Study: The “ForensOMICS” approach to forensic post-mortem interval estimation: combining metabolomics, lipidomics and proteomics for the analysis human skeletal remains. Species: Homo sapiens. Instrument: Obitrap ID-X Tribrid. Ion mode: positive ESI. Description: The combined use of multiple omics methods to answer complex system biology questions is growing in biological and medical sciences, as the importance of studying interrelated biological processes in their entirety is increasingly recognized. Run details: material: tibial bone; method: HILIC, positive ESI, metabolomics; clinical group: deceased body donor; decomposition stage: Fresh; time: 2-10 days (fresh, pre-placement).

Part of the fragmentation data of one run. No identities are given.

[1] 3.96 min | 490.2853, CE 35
68.0261 <735>
76.9457 <785>
88.9069 <922>
165.8421 <761>
296.7372 <999>
339.0802 <855>
388.9711 <925>

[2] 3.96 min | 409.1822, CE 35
89.0592 <274>
93.0624 <231>
98.0523 <285>
109.9273 <219>
172.9359 <248>
189.9315 <266>
224.1035 <230>
227.2371 <232>
337.7878 <238>
372.9632 <243>
409.1813 <999>

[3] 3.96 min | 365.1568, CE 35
93.8787 <771>
168.8000 <863>
198.8849 <999>
208.9425 <817>
225.7897 <844>

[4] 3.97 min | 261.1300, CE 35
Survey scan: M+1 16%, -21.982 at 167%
61.9615 <95>
159.9462 <115>
180.9753 <91>
261.1298 <999>

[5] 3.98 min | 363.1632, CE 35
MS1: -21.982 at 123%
61.9717 <149>
104.1401 <130>
121.9648 <155>
124.1635 <130>
352.0689 <126>
363.1632 <999>

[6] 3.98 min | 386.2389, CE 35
82.9063 <441>
87.0438 <714>
112.0718 <433>
129.9944 <574>
155.8155 <499>
177.0475 <447>
185.1558 <504>
224.9973 <507>
325.3291 <999>
382.0872 <510>

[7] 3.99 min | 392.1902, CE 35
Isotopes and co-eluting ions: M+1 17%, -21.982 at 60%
63.9158 <24>
89.0592 <38>
97.9622 <28>
105.8863 <24>
134.1086 <24>
173.8343 <26>
236.1358 <40>
312.3785 <27>
347.1672 <67>
373.8585 <26>
374.1791 <42>
392.1895 <999>

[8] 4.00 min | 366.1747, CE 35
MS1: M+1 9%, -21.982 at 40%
103.0627 <26>
131.0448 <32>
321.1516 <46>
348.1637 <61>
366.1741 <999>

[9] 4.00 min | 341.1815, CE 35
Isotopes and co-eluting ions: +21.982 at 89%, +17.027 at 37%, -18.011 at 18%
60.9648 <553>
72.0804 <906>
125.0266 <552>
129.1018 <899>
195.0758 <999>
255.1482 <595>

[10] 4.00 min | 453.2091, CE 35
80.8828 <199>
112.9016 <248>
156.0851 <188>
187.8755 <225>
221.9255 <236>
226.0592 <206>
232.0313 <264>
254.8130 <200>
395.3615 <224>
453.2093 <999>

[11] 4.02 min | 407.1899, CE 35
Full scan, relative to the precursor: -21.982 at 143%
178.0973 <326>
211.0792 <323>
292.8718 <278>
319.8589 <351>
407.1887 <999>

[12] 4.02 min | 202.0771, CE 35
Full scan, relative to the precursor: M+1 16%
53.0616 <35>
67.9590 <32>
142.8761 <34>
177.0465 <33>
202.0770 <999>

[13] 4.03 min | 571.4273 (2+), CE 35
133.0853 <999>
134.0889 <228>
147.3416 <149>
147.3517 <124>
147.3612 <272>
147.3706 <188>
173.4581 <271>
173.4652 <236>
177.1114 <631>
199.1246 <150>
221.1372 <346>
428.7621 <153>
475.6743 <168>
563.4160 <184>

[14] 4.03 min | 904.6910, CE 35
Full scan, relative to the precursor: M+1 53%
95.0326 <333>
95.9217 <302>
106.0705 <356>
109.0138 <390>
128.0894 <402>
128.9766 <462>
129.9381 <369>
133.0852 <999>
148.0206 <450>
168.1555 <518>
175.1107 <624>
303.9386 <649>
654.3002 <588>
888.6639 <879>

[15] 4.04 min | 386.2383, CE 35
77.0980 <601>
80.8964 <609>
161.8378 <626>
195.7863 <669>
325.3289 <999>

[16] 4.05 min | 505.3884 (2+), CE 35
133.0853 <747>
173.4625 <999>
177.1115 <560>
221.1376 <319>
248.7822 <205>
348.9200 <185>
362.2202 <206>
362.7233 <276>
384.6710 <196>
548.3315 <212>
645.6558 <183>
712.3928 <177>
756.8038 <231>
980.5654 <203>

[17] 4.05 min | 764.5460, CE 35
102.1021 <999>
103.1416 <26>
108.9273 <28>
109.9073 <30>
140.0980 <33>
232.8505 <36>

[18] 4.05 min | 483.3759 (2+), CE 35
133.0853 <999>
147.3494 <373>
147.3598 <430>
147.3685 <370>
162.3924 <297>
173.4617 <639>
177.1114 <483>
282.2735 <313>
283.1747 <390>
295.2723 <306>
308.6957 <295>
311.5852 <333>
432.5857 <337>
553.9058 <338>

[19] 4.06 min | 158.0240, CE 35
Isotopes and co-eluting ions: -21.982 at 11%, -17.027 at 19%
65.0646 <362>
92.0271 <350>
94.0258 <999>
94.9477 <375>
132.0209 <334>
156.1142 <360>

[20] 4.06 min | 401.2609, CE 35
64.8984 <451>
72.9213 <435>
89.0593 <999>
133.0853 <695>
183.1196 <522>
194.9651 <580>
251.3146 <529>
339.7153 <491>

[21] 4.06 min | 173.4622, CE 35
53.6937 <465>
62.1200 <463>
87.4995 <440>
104.8385 <433>
113.3337 <413>
115.1855 <533>
132.2489 <455>
133.6148 <421>
147.3422 <739>
147.3515 <804>
147.3625 <914>
147.3711 <767>
147.3813 <507>
173.4586 <999>

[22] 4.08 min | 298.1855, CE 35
61.3976 <496>
71.2094 <438>
71.7116 <406>
74.5153 <439>
75.0106 <467>
87.0436 <929>
89.4999 <434>
133.6139 <458>
146.6084 <454>
173.4597 <999>
261.4177 <488>

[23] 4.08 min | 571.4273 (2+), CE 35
133.0854 <999>
134.0889 <181>
173.4564 <474>
173.4656 <553>
174.6095 <155>
177.1114 <727>
221.1377 <326>
221.6392 <228>
238.5280 <151>
310.8192 <153>
341.2917 <165>
444.3334 <146>
454.2213 <200>
965.2755 <191>

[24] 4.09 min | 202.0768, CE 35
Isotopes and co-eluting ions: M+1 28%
78.3430 <32>
79.8635 <35>
87.2622 <37>
96.2468 <31>
106.7927 <39>
131.5896 <32>
167.2671 <32>
173.4576 <48>
195.5454 <38>
202.0770 <999>

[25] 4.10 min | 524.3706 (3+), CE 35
133.0854 <182>
173.4573 <85>
173.4652 <69>
177.1115 <69>
184.0726 <695>
195.4764 <43>
447.4953 <49>
506.3577 <202>
507.4233 <185>
524.3696 <999>
630.2546 <46>
646.0424 <50>
731.9384 <46>
948.1302 <52>

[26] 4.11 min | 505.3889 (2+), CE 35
131.0694 <171>
133.0853 <999>
173.4544 <202>
173.4646 <598>
177.1115 <572>
199.1245 <182>
221.1374 <166>
243.1507 <216>
341.3392 <157>
362.2224 <300>
563.5553 <159>
589.3679 <187>
608.3844 <162>
1008.7625 <163>

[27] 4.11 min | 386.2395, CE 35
75.9937 <790>
87.0436 <860>
104.9457 <730>
117.0038 <848>
129.8245 <755>
214.9872 <929>
224.0747 <810>
325.3286 <999>
343.3715 <789>
350.6757 <831>

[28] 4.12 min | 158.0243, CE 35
75.0725 <587>
80.0250 <735>
94.0259 <999>

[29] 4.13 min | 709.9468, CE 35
87.0442 <290>
89.0599 <999>
99.9998 <102>
133.0864 <640>
177.1128 <272>
199.1260 <125>
221.1384 <116>
275.9957 <108>
385.6826 <107>
431.8857 <100>
440.2095 <119>
562.3790 <96>
625.4902 <111>
664.4598 <126>

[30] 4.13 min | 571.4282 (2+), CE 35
133.0854 <839>
134.0886 <136>
167.1037 <122>
173.4638 <999>
177.1115 <608>
199.1249 <155>
221.1378 <362>
291.1914 <130>
307.7686 <140>
333.0426 <124>
404.1471 <121>
428.7649 <143>
528.9988 <137>
563.4166 <263>

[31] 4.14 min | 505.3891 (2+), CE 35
133.0853 <516>
172.1136 <223>
173.4591 <999>
177.1116 <324>
187.6077 <204>
259.0428 <240>
276.6559 <270>
307.2650 <230>
341.4326 <266>
353.3135 <232>
376.8184 <238>
547.7563 <232>
649.6801 <252>
681.7680 <243>

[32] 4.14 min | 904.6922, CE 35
116.9838 <577>
130.0757 <652>
133.0855 <919>
166.0518 <633>
168.8893 <671>
220.9048 <787>
261.9960 <902>
262.7271 <734>
332.9968 <768>
375.8031 <819>
433.9595 <797>
565.8101 <757>
682.8250 <999>

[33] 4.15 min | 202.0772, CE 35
86.0597 <27>
130.9500 <27>
174.8133 <31>
202.0770 <999>

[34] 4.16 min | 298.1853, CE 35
63.4979 <224>
87.0437 <556>
104.4049 <227>
106.7335 <201>
114.0798 <210>
127.2348 <218>
137.7902 <190>
173.4586 <999>
173.4677 <379>
207.4315 <234>

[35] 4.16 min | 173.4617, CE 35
54.4513 <104>
61.5095 <97>
65.0882 <93>
68.3928 <96>
75.8956 <92>
95.3941 <108>
103.1381 <100>
103.4796 <106>
124.3116 <127>
148.4627 <118>
156.4764 <109>
173.4608 <999>

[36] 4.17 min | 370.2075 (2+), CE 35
115.0863 <295>
121.0644 <285>
124.5677 <153>
141.8803 <148>
163.5442 <160>
173.4580 <923>
173.4680 <397>
180.4852 <153>
220.9992 <172>
227.1271 <999>
249.3038 <188>
256.1289 <197>
333.9966 <180>
651.4634 <225>

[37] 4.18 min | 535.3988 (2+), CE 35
133.0853 <999>
147.3456 <399>
147.3562 <642>
147.3658 <476>
173.4630 <648>
177.1114 <461>
318.7916 <413>
363.7892 <561>
402.2407 <452>
471.7957 <507>
489.8061 <402>
528.9926 <379>
759.9406 <429>
962.5476 <402>

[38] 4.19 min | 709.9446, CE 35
87.0441 <236>
89.0599 <999>
133.0865 <545>
177.1124 <192>
221.1381 <154>
276.1378 <117>
277.0887 <129>
291.1819 <123>
308.1334 <110>
373.3197 <114>
489.2758 <113>
496.2698 <261>
533.5493 <120>
664.4596 <228>

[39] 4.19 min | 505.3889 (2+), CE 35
102.0670 <132>
133.0853 <999>
173.4557 <454>
173.4650 <863>
177.1114 <471>
183.9971 <143>
199.1232 <141>
202.5047 <135>
221.1372 <243>
226.6317 <145>
362.2214 <242>
503.3041 <242>
555.8659 <153>
862.6873 <160>

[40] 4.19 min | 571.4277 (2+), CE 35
115.8351 <143>
133.0853 <999>
158.0533 <162>
170.6187 <146>
173.4607 <318>
177.1114 <705>
199.1244 <365>
221.1377 <357>
296.0889 <161>
355.5230 <168>
563.4158 <249>
568.9567 <197>
776.8631 <201>
811.4487 <170>

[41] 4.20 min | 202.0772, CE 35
61.0037 <36>
70.0648 <129>
71.0682 <87>
112.1483 <32>
202.0770 <999>

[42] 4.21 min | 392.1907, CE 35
89.0593 <398>
259.2412 <416>
265.2621 <395>
311.6652 <366>
392.1908 <999>

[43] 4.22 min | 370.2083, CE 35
70.0647 <501>
71.0851 <711>
88.9188 <378>
92.9710 <421>
115.0861 <650>
121.0642 <999>
127.8262 <401>
133.0852 <481>
136.0489 <390>
146.0783 <363>
155.0806 <421>
165.0898 <403>
227.1267 <998>
302.0637 <383>

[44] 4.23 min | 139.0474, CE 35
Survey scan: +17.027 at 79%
83.0598 <652>
93.0444 <838>
98.9837 <462>
121.0391 <999>
123.0909 <510>
124.0993 <562>

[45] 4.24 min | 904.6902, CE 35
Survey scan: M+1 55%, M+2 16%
105.8828 <419>
107.9912 <409>
128.0903 <668>
133.0854 <940>
136.1720 <536>
180.0645 <699>
344.8866 <689>
388.0178 <894>
888.6681 <999>

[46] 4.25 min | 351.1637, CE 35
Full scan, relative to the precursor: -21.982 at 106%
64.0589 <98>
162.1267 <83>
195.8071 <96>
259.2951 <80>
348.3618 <89>
351.1632 <999>

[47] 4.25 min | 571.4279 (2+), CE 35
131.0699 <142>
133.0853 <847>
165.2140 <128>
173.4567 <999>
173.4662 <736>
177.1114 <468>
220.4359 <135>
221.1387 <187>
258.7141 <125>
259.5001 <133>
385.3690 <137>
628.3673 <127>
906.0536 <167>
1125.8101 <145>

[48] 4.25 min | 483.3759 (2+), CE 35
133.0852 <999>
147.3474 <275>
147.3570 <437>
147.3665 <419>
173.4631 <494>
177.1112 <400>
199.1244 <290>
208.7624 <278>
221.1377 <449>
283.1728 <404>
284.1779 <520>
450.9352 <330>
503.3061 <468>
670.2311 <307>

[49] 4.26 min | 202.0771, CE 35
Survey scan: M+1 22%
54.0828 <33>
70.0648 <54>
81.1035 <28>
104.0213 <34>
112.0752 <48>
160.8201 <30>
190.8091 <34>
202.0771 <999>

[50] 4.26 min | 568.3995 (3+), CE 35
147.1280 <111>
173.4593 <999>
173.4684 <204>
177.1113 <166>
221.1383 <108>
295.8393 <110>
342.3140 <125>
343.0395 <121>
551.4503 <354>
575.3627 <132>
679.9272 <135>
1180.3529 <132>
1233.3126 <149>
1350.9500 <135>

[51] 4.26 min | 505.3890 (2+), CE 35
133.0851 <999>
147.3441 <605>
147.3524 <772>
147.3636 <795>
147.3827 <517>
173.4568 <481>
173.4641 <765>
175.1107 <557>
177.1115 <829>
282.0440 <580>
316.8037 <523>
343.6040 <536>
528.7148 <660>
581.8002 <582>

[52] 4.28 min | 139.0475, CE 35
83.0599 <540>
91.0840 <318>
93.0442 <401>
107.1069 <309>
121.0391 <999>
124.0989 <465>

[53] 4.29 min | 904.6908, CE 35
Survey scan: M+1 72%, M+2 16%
95.0696 <510>
133.0853 <691>
172.7957 <627>
185.9410 <781>
207.9553 <607>
625.8120 <805>
651.2483 <816>
888.6656 <999>

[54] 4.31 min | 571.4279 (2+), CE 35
117.0908 <157>
133.0853 <999>
134.0887 <206>
173.4550 <660>
173.4654 <900>
177.1115 <537>
179.6097 <169>
221.1373 <199>
265.1632 <205>
421.7793 <151>
543.9590 <162>
584.6404 <156>
759.4116 <171>
843.6208 <171>

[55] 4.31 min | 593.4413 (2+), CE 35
133.0852 <999>
138.9257 <337>
147.3383 <494>
147.3490 <461>
147.3579 <567>
147.3679 <583>
173.4589 <673>
177.1112 <421>
266.2619 <340>
485.7068 <346>
585.2645 <378>
636.3923 <366>
906.0413 <373>
1042.6271 <395>

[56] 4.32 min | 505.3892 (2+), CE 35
117.1216 <110>
133.0853 <999>
173.4552 <400>
173.4659 <536>
177.1115 <333>
208.3631 <115>
221.1380 <328>
362.2212 <381>
362.7227 <194>
459.2798 <190>
464.3823 <163>
503.3050 <169>
528.4880 <140>
547.3301 <158>

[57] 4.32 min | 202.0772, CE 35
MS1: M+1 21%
102.0914 <31>
188.8620 <30>
190.0632 <30>
202.0770 <999>

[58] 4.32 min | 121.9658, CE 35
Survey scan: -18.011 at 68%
62.0286 <818>
74.0794 <940>
77.0372 <999>
77.8911 <942>
116.8441 <988>

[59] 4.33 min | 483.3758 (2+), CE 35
105.1990 <202>
128.5600 <206>
133.0853 <999>
133.2172 <258>
173.4611 <772>
177.1112 <798>
221.1374 <562>
222.6016 <260>
243.1506 <340>
247.3269 <248>
283.1752 <480>
329.5718 <254>
332.7914 <251>
716.7444 <305>

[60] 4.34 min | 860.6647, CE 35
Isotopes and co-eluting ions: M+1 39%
133.0855 <999>
146.1350 <510>
150.9218 <573>
158.0292 <543>
159.0238 <506>
173.8139 <600>
309.9878 <703>
598.9999 <719>

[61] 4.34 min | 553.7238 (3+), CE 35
170.1060 <114>
173.4552 <335>
173.4645 <999>
177.1114 <157>
209.1250 <118>
221.1378 <185>
306.8267 <136>
440.0082 <124>
474.7663 <122>
721.1546 <163>
778.3977 <119>
855.6279 <132>
1281.3472 <137>
1349.3252 <123>

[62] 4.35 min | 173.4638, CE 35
55.1359 <360>
56.3614 <364>
56.7881 <379>
58.5256 <361>
62.9994 <374>
80.6653 <415>
103.3696 <374>
116.3623 <379>
147.3369 <618>
147.3450 <517>
147.3552 <999>
147.3651 <526>
147.3744 <619>
173.4620 <912>

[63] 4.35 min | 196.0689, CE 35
56.9869 <210>
67.9888 <285>
80.8904 <232>
116.1262 <274>
158.8963 <281>
175.8247 <273>
196.0686 <999>

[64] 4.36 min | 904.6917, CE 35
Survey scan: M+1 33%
100.9921 <325>
106.8660 <328>
107.0806 <373>
113.0286 <355>
133.0853 <940>
151.0704 <448>
169.8652 <610>
177.1116 <999>
182.7975 <457>
191.2349 <500>
247.2500 <639>
297.2574 <515>
304.3328 <574>
775.0604 <631>

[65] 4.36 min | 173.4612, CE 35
55.4552 <124>
59.3996 <136>
61.1439 <122>
127.3545 <131>
173.4579 <999>

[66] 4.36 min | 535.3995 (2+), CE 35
133.0853 <539>
148.2405 <218>
173.4577 <999>
173.4669 <357>
177.1117 <406>
297.2926 <205>
307.1344 <199>
338.1180 <192>
393.9257 <203>
455.2676 <235>
471.7945 <344>
489.8063 <227>
539.4849 <210>
589.8408 <220>

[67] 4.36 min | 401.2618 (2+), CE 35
89.0592 <918>
133.0852 <501>
147.3394 <457>
147.3490 <635>
147.3582 <999>
147.3692 <655>
147.3773 <518>
173.4617 <944>
205.3667 <446>
234.6519 <524>
333.9260 <543>
437.1182 <517>
473.9257 <462>
641.8923 <490>

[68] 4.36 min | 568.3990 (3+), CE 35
173.4572 <999>
173.4668 <553>
177.1118 <361>
315.5209 <211>
331.0537 <215>
344.1240 <205>
360.9866 <207>
372.2315 <226>
412.6229 <200>
439.6104 <220>
449.7687 <206>
551.4520 <542>
1172.2689 <267>
1293.4451 <215>

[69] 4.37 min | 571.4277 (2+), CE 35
133.0853 <402>
173.4570 <999>
173.4664 <623>
177.1115 <195>
218.3162 <121>
280.5700 <133>
293.3906 <136>
430.6835 <137>
489.3352 <126>
545.3704 <134>
563.4141 <155>
641.0261 <133>
834.4412 <143>
1035.3607 <140>

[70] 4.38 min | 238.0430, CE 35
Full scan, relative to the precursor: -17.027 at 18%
62.9290 <87>
72.0712 <64>
121.9662 <65>
135.9810 <137>
138.9922 <792>
179.9899 <72>
198.0002 <999>
221.0161 <84>
238.0428 <758>

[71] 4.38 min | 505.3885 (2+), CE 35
133.0854 <999>
173.4557 <420>
173.4651 <762>
177.1117 <558>
179.2940 <132>
221.1381 <245>
243.1508 <185>
283.1741 <183>
362.2228 <284>
362.7232 <156>
363.9284 <131>
546.3483 <152>
547.3324 <152>
696.5679 <130>

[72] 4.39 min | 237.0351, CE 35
71.0971 <43>
79.9555 <62>
98.0004 <52>
120.9817 <72>
121.9659 <86>
138.9922 <999>
162.0082 <160>
188.1461 <58>
207.9956 <222>

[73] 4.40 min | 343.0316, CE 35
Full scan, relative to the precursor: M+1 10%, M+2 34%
69.9131 <151>
87.1019 <124>
100.0864 <999>
104.9413 <175>
162.0079 <210>
210.0349 <124>
212.0008 <143>
213.1507 <119>
279.0687 <323>

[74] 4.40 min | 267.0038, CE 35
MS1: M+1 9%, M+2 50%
57.9128 <164>
98.9838 <386>
148.9850 <162>
185.1950 <187>
198.0003 <999>

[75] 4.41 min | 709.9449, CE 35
87.0440 <224>
89.0599 <999>
133.0864 <569>
177.1125 <179>
199.1255 <139>
246.1102 <119>
413.1322 <113>
495.2676 <117>
496.2717 <138>
540.1347 <122>
700.5510 <111>

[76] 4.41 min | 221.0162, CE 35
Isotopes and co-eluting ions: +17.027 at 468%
58.9678 <45>
62.9288 <163>
72.0803 <58>
135.9813 <144>
189.2196 <45>
198.0002 <999>
207.9955 <78>
221.0156 <130>

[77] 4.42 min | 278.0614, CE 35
162.0080 <999>
162.9921 <583>
166.8417 <185>
222.9161 <209>
238.1165 <172>

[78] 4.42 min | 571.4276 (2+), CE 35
114.0879 <115>
133.0854 <636>
135.5840 <106>
141.4883 <130>
173.4556 <590>
173.4650 <999>
201.6823 <138>
210.0641 <135>
279.0629 <143>
369.3327 <151>
506.2336 <155>
673.2486 <174>
792.5300 <177>
928.1402 <198>

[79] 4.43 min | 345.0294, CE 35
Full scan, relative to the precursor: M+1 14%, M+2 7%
70.0176 <286>
89.0593 <467>
100.0864 <999>
124.1374 <300>
130.0863 <292>
191.2164 <291>
250.2608 <301>
294.8613 <309>
297.7945 <364>
300.7377 <299>

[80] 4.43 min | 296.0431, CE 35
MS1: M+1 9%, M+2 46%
116.0524 <23>
135.9814 <52>
179.9896 <29>
198.0002 <999>
221.0161 <351>
251.0629 <26>
267.0036 <148>

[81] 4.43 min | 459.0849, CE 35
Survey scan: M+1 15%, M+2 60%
83.0600 <33>
100.0865 <999>
162.0081 <570>
162.9923 <69>
180.0185 <30>
198.0002 <43>
203.0348 <57>
249.0220 <50>
278.0616 <41>
279.0690 <355>
290.7914 <21>
343.0067 <23>

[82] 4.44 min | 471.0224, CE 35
95.1261 <32>
116.0992 <33>
176.0658 <32>
198.0002 <265>
199.9983 <999>
209.9938 <61>
221.0161 <36>
223.0143 <173>
258.7608 <33>
267.0035 <126>
269.0019 <819>
296.0428 <39>
298.0406 <257>
394.1325 <36>

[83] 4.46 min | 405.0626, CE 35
116.0527 <20>
135.9812 <44>
179.9896 <38>
195.0007 <24>
198.0001 <999>
207.9956 <53>
221.0161 <119>
251.0635 <26>
267.0036 <585>
296.0425 <58>
319.0158 <22>

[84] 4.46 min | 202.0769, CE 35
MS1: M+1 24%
97.1147 <33>
100.0752 <43>
102.0908 <35>
202.0768 <999>

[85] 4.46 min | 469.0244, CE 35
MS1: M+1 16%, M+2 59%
89.0592 <66>
133.0852 <43>
179.9897 <45>
195.0003 <21>
198.0002 <999>
207.9953 <43>
221.0161 <166>
224.0397 <24>
251.0632 <29>
267.0037 <698>
283.1743 <31>
296.0427 <220>

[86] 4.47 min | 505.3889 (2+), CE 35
133.0853 <999>
173.4584 <389>
177.1113 <588>
199.1241 <296>
212.3245 <138>
221.1374 <216>
266.0734 <136>
283.1740 <150>
362.2215 <424>
362.7244 <189>
420.0728 <138>
547.3307 <221>
588.2996 <136>
615.0630 <164>

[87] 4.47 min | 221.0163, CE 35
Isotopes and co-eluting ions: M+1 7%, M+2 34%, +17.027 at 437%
62.9287 <121>
69.9664 <36>
122.1600 <43>
135.1161 <46>
135.9813 <138>
179.9899 <48>
198.0002 <999>
209.1659 <44>
221.0162 <121>

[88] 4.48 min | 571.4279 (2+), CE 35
133.0852 <921>
134.0888 <176>
173.4552 <299>
173.4642 <999>
177.1114 <500>
199.1249 <153>
221.1375 <217>
429.2585 <136>
452.6199 <141>
496.2619 <143>
515.5496 <137>
531.0096 <136>
563.4150 <178>
653.4065 <163>

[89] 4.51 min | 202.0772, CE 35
59.0483 <26>
100.0752 <77>
102.0912 <30>
104.0259 <27>
140.0699 <60>
202.0769 <999>

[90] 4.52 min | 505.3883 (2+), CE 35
133.0852 <758>
134.0886 <90>
144.0024 <83>
157.3904 <82>
173.4616 <999>
177.1113 <452>
221.1374 <268>
291.5817 <99>
362.2211 <215>
362.7238 <110>
387.1817 <103>
459.2798 <135>
591.3556 <132>
649.5174 <115>

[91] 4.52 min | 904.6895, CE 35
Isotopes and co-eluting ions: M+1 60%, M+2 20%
116.9650 <487>
133.0849 <999>
177.1108 <578>
178.8466 <583>
250.8835 <558>
460.9838 <614>
773.4785 <628>
888.6660 <712>
